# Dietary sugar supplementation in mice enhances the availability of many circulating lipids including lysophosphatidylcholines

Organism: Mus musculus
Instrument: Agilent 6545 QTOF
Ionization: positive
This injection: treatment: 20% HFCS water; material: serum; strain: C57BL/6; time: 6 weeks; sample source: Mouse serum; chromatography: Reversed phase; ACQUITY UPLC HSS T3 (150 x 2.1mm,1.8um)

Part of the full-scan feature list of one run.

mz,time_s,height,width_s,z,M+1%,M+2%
908.6,360,3.7e2,6,-,-,-
484.4,360,3.2e2,5,-,-,-
748.8,361,1.0e3,13,-,-,-
515.4,361,3.4e2,7,-,-,-
394.4,361,1.2e3,27,-,-,-
338.4,361,5.6e2,13,-,-,-
311.4,361,3.6e2,3,-,-,-
438.4,362,1.8e3,10,-,-,-
357.4,362,9.7e2,12,-,-,-
518.3,362,7.6e2,8,-,-,-
588.8,362,3.4e2,8,-,-,-
510.4,362,1.1e3,7,1,33,-
892.5,362,4.4e2,38,-,-,-
572.4,362,3.8e2,20,-,-,-
310.3,363,1.4e3,12,-,-,-
328.4,363,1.2e3,13,-,-,-
443.3,363,4.5e2,20,-,-,-
377.3,363,7.6e2,28,-,-,-
390.9,363,3.7e2,4,-,-,-
424.4,364,1.3e3,6,1,23,-
281.3,364,4.0e2,9,-,-,-
748.8,365,1.1e3,6,-,-,-
311.4,365,3.7e2,2,-,-,-
321.2,366,6.7e2,9,-,-,-
528.4,368,4.3e2,3,-,-,-
702.5,368,5.4e2,13,-,-,-
610.8,368,3.4e2,12,-,-,-
333.3,370,5.7e2,24,-,-,-
666.4,370,3.8e2,5,-,-,-
474.3,370,3.7e2,7,-,-,-
892.5,371,4.0e2,28,-,-,-
748.8,372,8.5e2,3,-,-,-
380.3,373,8.2e2,7,-,-,-
350.3,373,4.9e2,21,-,-,-
412.9,373,4.3e2,47,-,-,-
363.3,373,6.3e2,9,-,-,-
616.5,373,3.5e2,3,-,-,-
672.4,374,3.4e2,6,-,-,-
376.3,375,5.2e2,8,-,-,-
336.3,375,1.4e3,10,1,31,-
441.4,375,5.2e2,10,-,-,-
659.5,375,3.7e2,10,-,-,-
588.8,375,3.6e2,15,-,-,-
298.3,377,5.5e2,6,-,-,-
220.2,377,4.5e2,8,-,-,-
658.5,377,8.0e2,15,-,-,-
319.3,379,1.1e3,4,-,-,-
515.4,379,3.6e2,4,-,-,-
820.5,379,3.3e2,6,-,-,-
508.4,380,6.8e2,9,-,-,-
358.4,380,4.1e2,8,-,-,-
214.9,380,3.7e2,4,-,-,-
484.4,380,3.6e2,9,-,-,-
770.8,381,9.7e2,212,-,-,-
1100.8,381,4.6e2,48,-,-,-
1342.7,382,3.4e2,12,-,-,-
792.8,382,6.7e2,26,-,-,-
615.5,382,4.7e2,13,-,-,-
283.3,383,1.4e3,40,-,-,-
489.2,383,1.2e3,7,-,-,-
321.2,383,7.0e2,8,-,-,-
1166.7,383,3.8e2,29,-,-,-
430.4,384,7.4e2,8,-,-,-
511.2,384,6.6e2,6,-,-,-
572.4,384,3.5e2,11,-,-,-
506.2,384,6.9e2,8,-,-,-
433.2,385,1.6e3,7,1,29,-
616.5,385,3.5e2,8,-,-,-
678.5,386,3.4e2,8,-,-,-
614.5,386,1.1e3,14,-,-,-
636.4,387,4.3e2,8,-,-,-
908.6,387,3.5e2,8,-,-,-
1298.7,390,3.3e2,9,-,-,-
335.3,390,3.3e2,4,-,-,-
571.5,391,5.1e2,13,-,-,-
453.4,391,4.4e2,7,-,-,-
352.3,392,1.5e3,10,1,25,-
462.8,392,3.7e2,13,-,-,-
439.4,392,9.3e2,8,-,-,-
237.1,393,6.7e2,3,-,-,-
374.3,393,4.1e2,8,-,-,-
528.4,393,3.6e2,27,-,-,-
570.5,394,1.5e3,15,-,-,-
500.4,394,4.3e2,7,-,-,-
237.1,394,6.8e2,3,-,-,-
382.4,395,3.9e2,6,-,-,-
820.5,395,3.5e2,18,-,-,-
528.9,395,3.9e2,12,-,-,-
486.3,396,6.3e2,7,-,-,-
440.4,396,3.3e2,8,-,-,-
526.4,396,1.4e3,8,-,-,-
610.8,397,3.5e2,5,-,-,-
748.8,398,1.2e3,6,-,-,-
864.5,400,3.6e2,5,-,-,-
526.4,401,1.6e3,7,1,31,-
283.3,401,1.6e3,14,-,-,-
892.5,401,4.3e2,8,-,-,-
814.8,402,5.0e2,127,-,-,-
293.3,403,9.7e2,7,-,-,-
440.4,403,3.3e2,2,-,-,-
